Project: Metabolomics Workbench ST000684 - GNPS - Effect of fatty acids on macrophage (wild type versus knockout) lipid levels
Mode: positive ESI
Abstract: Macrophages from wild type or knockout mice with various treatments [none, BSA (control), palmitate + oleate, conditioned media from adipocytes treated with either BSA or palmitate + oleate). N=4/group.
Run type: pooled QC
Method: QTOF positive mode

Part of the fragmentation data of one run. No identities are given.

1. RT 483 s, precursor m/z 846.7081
- below 10%: 742.5013, 759.6260, 787.5777, 811.6697, 829.5687, 844.0031
- 10-30%: 684.6972, 759.5716, 787.5234, 788.5999, 788.6301
- 30-70%: 184.0724, 666.6362
- above 70% of base peak: 684.6473

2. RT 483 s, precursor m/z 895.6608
- below 10%: 184.0735, 778.6136
- 10-30%: 301.1405, 837.6769
- above 70% of base peak: 617.5123, 895.6556

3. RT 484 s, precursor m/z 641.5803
- below 10%: 339.2857, 342.2949, 604.5471, 605.5331
- 10-30%: 340.2916, 341.2978, 641.5808
- above 70% of base peak: 606.5439

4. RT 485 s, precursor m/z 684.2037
- below 10%: 73.0479, 147.0650, 207.0313, 221.0837, 266.9998, 281.0528, 295.1029, 400.9894, 475.0005, 489.0590
- 10-30%: 341.0175, 355.0715, 429.0900
- above 70% of base peak: 684.2047

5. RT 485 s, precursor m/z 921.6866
- below 10%: 184.0714, 301.1439, 644.5447, 655.6143, 756.5899, 780.6041, 838.6918, 868.6946
- 30-70%: 839.6888
- above 70% of base peak: 643.5218

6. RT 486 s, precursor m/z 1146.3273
- below 10%: 267.0042, 281.0517, 341.0234, 371.1005, 445.1205, 503.1029, 503.1180, 835.1926, 835.6693, 836.1790, 1111.2847
- 10-30%: 355.0708, 429.0885
- above 70% of base peak: 1146.3289

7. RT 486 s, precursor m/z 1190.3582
- below 10%: 59.0609, 59.0676, 822.6972, 920.7126, 1131.4717, 1155.7700, 1173.7816, 1173.8228
- 10-30%: 361.2683, 837.6780, 838.6854
- above 70% of base peak: 1190.3501

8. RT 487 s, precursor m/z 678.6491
- below 10%: 489.4019, 517.4395, 580.5419, 620.6077, 660.6185
- 10-30%: 59.0624, 383.3192, 461.3607, 601.5275, 661.4506, 661.5233
- 30-70%: 379.2817, 381.2980
- above 70% of base peak: 678.6447

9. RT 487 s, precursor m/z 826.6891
- below 10%: 655.6085, 779.6071
- 10-30%: 184.0716, 654.6123, 778.6104
- 30-70%: 816.6987
- above 70% of base peak: 815.6981

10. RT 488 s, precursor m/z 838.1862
- below 10%: 836.0115, 838.1839
- 10-30%: 654.6152
- 30-70%: 655.6198, 778.6085
- above 70% of base peak: 779.6134

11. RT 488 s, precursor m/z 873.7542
- 10-30%: 184.0729, 873.7509
- above 70% of base peak: 815.6998

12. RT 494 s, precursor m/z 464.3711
- below 10%: 88.1104, 171.1373, 278.2881, 405.3680, 425.3150, 425.8376, 446.4668, 447.1112, 447.3380
- 10-30%: 162.9442
- 30-70%: 74.0973, 434.3358, 434.8300
- above 70% of base peak: 464.3759

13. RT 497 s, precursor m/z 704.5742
- below 10%: 184.0730, 337.2719, 369.3438, 409.3338, 433.3412, 571.4495, 599.5024, 599.5256, 687.5398, 687.5720
- 10-30%: 333.2770, 407.3217, 669.5431
- above 70% of base peak: 704.5757

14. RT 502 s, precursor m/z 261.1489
- below 10%: 84.0849, 88.1111, 160.0279, 160.0383
- 10-30%: 99.9777, 141.0070, 158.9958, 160.0009, 201.0622, 220.0711, 226.1755
- 30-70%: 139.9986, 159.0303
- above 70% of base peak: 98.9753

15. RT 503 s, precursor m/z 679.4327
- below 10%: 59.0628, 620.4604, 620.5230, 644.5559, 644.5822, 661.6328
- 10-30%: 455.1776, 567.2906, 567.3163, 581.5375, 621.4487
- 30-70%: 623.3724
- above 70% of base peak: 511.2440, 679.4348

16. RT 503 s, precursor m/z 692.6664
- below 10%: 577.5136, 657.5809, 674.6337
- 10-30%: 301.1418, 302.1446
- 30-70%: 413.2672, 692.6640
- above 70% of base peak: 414.2697

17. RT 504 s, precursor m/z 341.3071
- below 10%: 57.0738, 152.0603, 167.0807, 213.1115, 220.9795, 228.0951, 229.0421, 242.1084, 265.0640, 281.0371, 285.2718, 285.2992
- 10-30%: 301.1378
- above 70% of base peak: 341.3033

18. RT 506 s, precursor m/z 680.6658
- below 10%: 435.3510, 463.3789, 491.4087, 495.2695, 519.4420, 603.5327, 604.6050
- 10-30%: 59.0623, 381.3004, 383.3166, 551.3286, 607.3915
- 30-70%: 663.4540
- above 70% of base peak: 680.6642

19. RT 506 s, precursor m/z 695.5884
- below 10%: 59.0632, 264.2654, 579.5300, 604.6063, 622.6164, 635.4999, 660.5878
- above 70% of base peak: 580.5375

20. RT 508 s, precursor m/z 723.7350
- below 10%: 301.2144, 302.2184, 320.2314, 495.2540, 551.3237, 604.6123, 607.3899
- 10-30%: 102.1277, 319.2270, 688.5707
- 30-70%: 369.3508, 663.4519, 723.7319
- above 70% of base peak: 370.3528

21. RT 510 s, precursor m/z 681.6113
- below 10%: 369.3510, 381.3002, 382.3031, 548.4814
- 10-30%: 59.0624, 383.3141, 384.3208, 407.3156, 496.2717, 552.3301, 608.3945
- 30-70%: 408.3218, 576.5072
- above 70% of base peak: 664.4580

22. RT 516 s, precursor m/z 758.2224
- below 10%: 147.0638, 184.0733, 207.0320, 221.0843, 295.1021, 326.9626, 341.0194, 355.0704, 415.0374, 429.0902, 741.2051
- 10-30%: 281.0509, 503.1059
- above 70% of base peak: 758.2216

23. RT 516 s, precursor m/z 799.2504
- below 10%: 59.0628, 149.0221, 184.0715, 279.1584, 391.2888, 392.2896, 487.4225, 521.4678, 545.4402, 571.4647, 599.5099, 739.4849, 781.6877
- above 70% of base peak: 799.2431

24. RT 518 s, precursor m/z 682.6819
- below 10%: 59.0631, 369.3490, 496.2684, 497.2639, 552.3309, 553.3260, 553.3468, 637.6288, 647.5803, 665.6156
- 10-30%: 609.3992, 619.6254
- 30-70%: 665.4579
- above 70% of base peak: 682.6772

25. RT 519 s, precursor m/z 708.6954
- below 10%: 59.0630, 88.1118, 386.3525, 387.3553, 411.3459, 575.4914, 631.6354, 655.6418, 663.4495, 667.3306, 673.5741, 673.6639, 691.6553
- above 70% of base peak: 708.6910

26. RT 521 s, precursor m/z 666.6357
- below 10%: 252.2682, 282.2759, 339.2869, 367.3205, 617.6241, 618.6254, 649.5991
- 10-30%: 264.2690, 369.3492, 551.5024
- 30-70%: 630.6199, 631.5645, 666.6302
- above 70% of base peak: 648.6299

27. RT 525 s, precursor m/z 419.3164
- below 10%: 71.0877, 127.1469, 249.0499, 293.1861, 298.9581, 301.1560, 340.9571, 351.3477
- 10-30%: 85.0989, 141.1003, 275.1607
- 30-70%: 149.0204
- above 70% of base peak: 419.3179

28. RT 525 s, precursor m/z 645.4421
- below 10%: 262.2517, 263.2496, 280.2707, 289.1024, 345.1615, 369.3507, 401.2317, 439.2727, 589.3864, 610.5992, 627.5956, 627.6288, 628.4680
- above 70% of base peak: 645.4423

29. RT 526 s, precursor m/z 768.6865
- below 10%: 184.0720, 310.3022, 341.3038, 467.3676, 495.3935, 495.4197, 545.4456, 579.5338, 627.5299, 686.6279, 750.5150, 751.5478
- 10-30%: 88.1119
- above 70% of base peak: 768.6754

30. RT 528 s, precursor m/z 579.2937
- 10-30%: 579.2877
- above 70% of base peak: 301.1412

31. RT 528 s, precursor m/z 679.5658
- below 10%: 59.0607, 243.2112, 370.3569, 511.2474, 511.2648, 644.5394, 644.5678, 661.6547, 662.4306, 663.4639
- 10-30%: 293.2119, 311.2188
- 30-70%: 679.5747
- above 70% of base peak: 369.3502

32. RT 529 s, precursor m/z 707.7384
- below 10%: 410.3707, 429.2488, 463.3752, 620.6378, 690.5897, 690.7091
- 10-30%: 524.4672, 667.2348, 672.5903
- 30-70%: 88.1130, 411.3489, 491.4142, 519.4443
- above 70% of base peak: 707.7368

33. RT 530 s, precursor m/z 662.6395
- below 10%: 250.2504, 264.2654, 276.2757, 278.2845, 495.2645, 542.9206, 551.3283, 607.4050, 626.6206, 627.5555, 645.5975
- 10-30%: 262.2532
- 30-70%: 644.6364
- above 70% of base peak: 662.6371

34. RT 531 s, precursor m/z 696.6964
- below 10%: 88.1104, 265.2730, 311.2226, 579.5394, 651.6409, 651.6654, 679.4078, 679.4360
- 10-30%: 293.2112, 633.6389, 679.5682
- 30-70%: 581.5449, 696.7010
- above 70% of base peak: 369.3524

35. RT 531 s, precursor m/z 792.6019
- below 10%: 88.1134, 102.1288, 184.0750, 607.5191, 607.5581, 607.5919, 674.6150, 732.6436, 751.5912, 754.6287, 757.6608, 774.7665
- 10-30%: 672.6367
- above 70% of base peak: 792.6063

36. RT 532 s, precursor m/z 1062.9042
- 10-30%: 413.2675
- 30-70%: 1062.9070
- above 70% of base peak: 672.6277

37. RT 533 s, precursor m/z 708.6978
- below 10%: 437.3618, 463.3778, 491.4080, 519.4413, 521.4543, 547.4709, 603.5334, 632.6356
- 10-30%: 59.0628, 409.3309, 411.3455, 435.3470, 575.5020
- above 70% of base peak: 708.6924

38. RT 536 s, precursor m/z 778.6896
- below 10%: 461.2929, 547.4707, 549.4901, 577.5230, 711.3729, 725.6246
- 10-30%: 88.1126, 221.0460, 467.4109, 473.3302, 710.3881, 761.6283
- 30-70%: 575.5016
- above 70% of base peak: 743.6185

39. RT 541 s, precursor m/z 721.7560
- below 10%: 424.3857, 451.2142, 580.5392, 635.6689, 653.6476, 704.6512
- 10-30%: 369.3497, 370.3556, 397.2728, 634.6475, 686.6065
- 30-70%: 59.0625, 88.1122
- above 70% of base peak: 721.7549

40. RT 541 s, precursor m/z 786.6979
- below 10%: 88.1128, 207.9994, 310.3115, 311.3123, 361.2699, 362.2819, 489.3825, 627.5115, 685.5514, 751.6876, 769.6173, 784.0895
- 30-70%: 184.0729
- above 70% of base peak: 786.6914

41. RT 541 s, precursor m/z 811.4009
- below 10%: 184.0717, 489.3997, 491.4026, 492.4230, 518.4315, 537.4525, 538.4567, 566.4879, 600.5060, 693.3552, 751.6321, 794.6749
- 30-70%: 709.3818
- above 70% of base peak: 811.4070

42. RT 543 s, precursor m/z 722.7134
- below 10%: 423.3407, 449.3691, 451.3828, 463.3768, 477.3885, 547.4706, 561.4819, 575.5034, 705.4891, 705.6129
- 10-30%: 59.0627, 369.3500, 425.3587
- above 70% of base peak: 722.7029

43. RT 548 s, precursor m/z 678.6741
- below 10%: 264.2681, 292.3006, 362.3557, 642.6592, 643.6469, 661.4481, 661.4723, 661.6427, 661.6779
- 10-30%: 278.2846, 369.3516, 580.5349
- above 70% of base peak: 660.6688, 678.6743

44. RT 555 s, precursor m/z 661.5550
- below 10%: 243.2079, 275.1934, 292.2945, 292.3089, 301.1392, 363.3740, 641.6149
- 10-30%: 264.2683, 265.2707, 293.3044
- 30-70%: 293.2099, 643.6480
- above 70% of base peak: 369.3504, 661.5540

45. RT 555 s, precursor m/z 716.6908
- below 10%: 165.0916, 369.3492, 412.3430, 460.3484, 601.5139, 601.5607, 609.2672, 669.3344, 699.5870, 699.6257
- 10-30%: 59.0626
- above 70% of base peak: 716.6899

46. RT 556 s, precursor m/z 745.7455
- below 10%: 59.0619, 88.0752, 319.2294, 339.2816, 377.2367, 604.5547, 680.6254, 685.6236, 687.6427, 688.5663, 727.6477
- 10-30%: 88.1134, 641.6271
- above 70% of base peak: 687.5707

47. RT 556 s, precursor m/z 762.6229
- below 10%: 489.3934
- 10-30%: 467.4101, 517.4258, 519.4403, 547.4697, 575.5029, 745.6390
- 30-70%: 463.3788, 491.4092, 545.4570, 573.4873, 601.5181, 680.6197
- above 70% of base peak: 465.3944

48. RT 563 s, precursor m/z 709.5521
- below 10%: 135.1150, 161.1293, 260.2482, 306.2562, 341.2079, 367.3339, 368.3386, 707.2897
- 10-30%: 369.3525, 370.3549, 674.5991
- above 70% of base peak: 709.5559

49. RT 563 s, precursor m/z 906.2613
- below 10%: 221.0831, 281.0497, 295.1013, 341.0183, 415.0399, 489.0560, 603.5336, 604.5342, 871.7308, 871.7602, 871.7850
- 10-30%: 355.0695, 429.0865
- above 70% of base peak: 906.2583

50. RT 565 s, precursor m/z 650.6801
- below 10%: 264.2697, 268.2987, 286.3032, 296.3242, 300.3241, 354.3650, 368.3801, 368.3985, 563.4066, 633.6352, 633.6671
- 10-30%: 282.3148, 632.6646
- above 70% of base peak: 650.6761

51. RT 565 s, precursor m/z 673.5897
- below 10%: 147.1174, 161.1326, 175.1477, 219.2071, 233.2343, 243.2110, 257.2290, 273.2562, 305.2486
- 10-30%: 367.3346
- above 70% of base peak: 369.3522, 673.5916

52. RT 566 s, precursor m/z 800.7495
- below 10%: 262.2517, 481.4235, 518.4807, 520.5010, 522.5224, 529.4127, 561.4984, 577.5058, 599.4940, 783.6562
- 10-30%: 264.2656, 502.4978, 718.6063
- above 70% of base peak: 782.7316

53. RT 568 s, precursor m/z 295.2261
- below 10%: 121.0283, 121.0980, 135.1144, 151.1074, 165.1258, 231.2129, 241.1913, 259.2021
- 10-30%: 205.0842, 279.1595
- 30-70%: 179.1422, 295.2234
- above 70% of base peak: 149.0220, 277.2141

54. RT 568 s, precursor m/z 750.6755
- below 10%: 451.3744, 453.3936, 477.3932, 479.4059, 493.4224, 505.4175, 521.4576, 561.4857, 563.4972, 577.5238, 748.3049
- 10-30%: 88.1123, 549.4839
- above 70% of base peak: 750.6696

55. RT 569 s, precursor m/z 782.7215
- below 10%: 59.0641, 495.4361, 523.4764, 579.5330, 599.5060, 723.4824, 747.5931, 765.6437, 765.6743, 780.2051
- 10-30%: 88.1126, 184.0717, 551.5021
- above 70% of base peak: 782.7111

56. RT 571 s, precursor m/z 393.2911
- below 10%: 57.0722, 113.1320, 167.0327, 169.0387, 279.1546, 280.1618, 297.9160, 374.9535
- 10-30%: 168.0348, 281.1591
- 30-70%: 151.0278
- above 70% of base peak: 149.0224, 150.0258, 393.2895

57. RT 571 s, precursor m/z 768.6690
- below 10%: 467.4008, 468.3970, 469.4195, 470.4238, 471.4250, 495.4278, 521.4385, 522.4509, 550.4820, 551.4761, 578.5168, 579.5237, 751.6487
- above 70% of base peak: 768.6781

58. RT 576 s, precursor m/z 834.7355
- below 10%: 88.1132, 313.2745, 521.4536, 547.4663, 549.4818, 551.5030, 561.4500, 589.4720, 603.5347, 817.6888
- 10-30%: 575.4995, 577.5146
- 30-70%: 523.4708
- above 70% of base peak: 834.7260

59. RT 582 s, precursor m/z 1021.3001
- below 10%: 59.0651, 568.9553, 742.6990, 743.6802, 745.6213, 847.6819, 847.7025, 848.6685, 897.6753, 897.7007, 1003.8093, 1003.8965, 1018.0169
- above 70% of base peak: 1021.2952

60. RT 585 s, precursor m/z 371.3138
- 10-30%: 88.1131, 101.0578, 147.0657, 166.9486, 233.2235, 241.1782, 353.2685, 354.3594
- 30-70%: 59.0625, 111.0454, 129.0535, 259.1880
- above 70% of base peak: 268.9761, 371.3126
